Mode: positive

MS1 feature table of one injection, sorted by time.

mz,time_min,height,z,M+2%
334.222,2.92,4.8e3,-,-
528.548,2.92,3.1e3,-,-
722.382,2.92,3.0e3,3,-
433.835,2.92,2.9e3,-,-
282.903,2.92,3.8e3,-,-
572.814,2.93,1.7e4,2,-
394.862,2.93,6.7e3,3,-
591.786,2.93,6.0e3,2,-
583.802,2.93,5.9e3,2,-
471.258,2.93,8.9e3,-,-
257.979,2.93,8.6e3,-,-
471.008,2.93,8.0e3,2,-
627.673,2.93,4.1e3,3,-
564.318,2.94,8.7e3,2,-
630.357,2.94,5.8e3,2,-
533.277,2.94,5.4e3,-,-
231.907,2.94,5.3e3,-,-
532.618,2.94,4.8e3,3,-
304.212,2.94,4.4e3,-,-
167.549,2.94,3.4e3,-,-
631.374,2.94,3.3e3,1,-
604.321,2.94,2.9e3,-,-
274.968,2.94,3.4e3,-,-
400.241,2.95,1.8e4,3,-
610.846,2.95,9.4e3,2,-
599.851,2.95,1.7e4,2,-
514.804,2.95,7.3e3,2,-
441.269,2.95,3.7e3,2,-
621.836,2.95,3.4e3,2,-
618.825,2.95,3.3e3,2,-
671.812,2.96,8.8e3,2,-
460.861,2.96,4.3e3,3,-
274.965,2.96,3.4e3,-,-
578.558,2.96,7.2e3,-,-
523.309,2.96,6.2e3,-,-
523.058,2.96,5.6e3,2,-
578.307,2.96,5.2e3,2,-
462.847,2.96,4.8e3,-,-
503.765,2.96,3.4e3,2,-
771.073,2.96,3.1e3,3,-
463.047,2.97,4.4e3,-,-
569.311,2.97,3.4e3,-,-
564.359,2.97,8.8e3,1,-
382.257,2.97,4.6e3,2,-
574.806,2.98,2.8e3,-,-
186.036,2.98,2.9e3,-,-
374.227,2.99,6.2e3,1,-
360.212,2.99,5.2e3,1,-
459.981,2.99,3.6e3,-,-
459.229,3.00,1.6e4,2,-
459.481,3.00,1.6e4,-,-
611.969,3.00,7.8e3,3,-
374.231,3.00,6.0e3,-,-
272.933,3.00,9.2e3,-,-
553.297,3.01,4.6e3,2,-
183.185,3.01,4.5e3,-,-
88.023,3.02,7.7e3,-,-
280.097,3.02,6.8e3,-,-
468.714,3.02,6.6e3,-,-
100.112,3.02,5.1e3,-,-
225.198,3.02,2.9e3,-,-
508.026,3.02,1.6e4,-,-
507.775,3.02,1.3e4,2,-
271.916,3.02,3.3e3,-,-
676.698,3.03,6.3e3,3,-
608.385,3.03,6.0e3,1,-
783.854,3.03,5.8e3,2,-
472.768,3.03,3.8e3,2,-
279.092,3.04,7.0e3,-,-
695.824,3.06,4.6e3,-,-
211.130,3.06,3.9e3,-,-
927.087,3.06,3.7e3,3,-
274.968,3.06,3.0e3,-,-
695.571,3.06,2.8e3,2,-
344.254,3.06,4.4e3,-,-
360.213,3.06,3.1e3,-,-
540.040,3.07,9.1e3,-,-
539.791,3.07,7.3e3,2,-
719.382,3.07,3.9e3,3,-
730.128,3.07,3.2e3,2,-
551.693,3.07,3.1e3,-,-
725.045,3.08,4.1e3,3,-
536.248,3.08,8.1e3,3,-
90.526,3.08,4.2e3,-,-
615.828,3.08,3.3e3,2,-
682.869,3.09,3.5e3,-,-
627.327,3.09,3.0e3,3,-
556.989,3.09,6.1e3,3,-
652.411,3.09,3.8e3,-,-
682.702,3.09,3.0e3,3,-
326.067,3.10,3.0e3,-,-
505.591,3.11,1.7e4,3,-
757.884,3.11,6.9e3,2,-
518.241,3.11,3.4e3,3,-
388.934,3.11,2.8e3,-,-
548.050,3.11,3.5e3,-,-
726.337,3.12,1.6e4,2,-
497.212,3.12,4.8e3,3,-
506.265,3.12,9.5e3,2,-
451.219,3.12,3.4e3,-,-
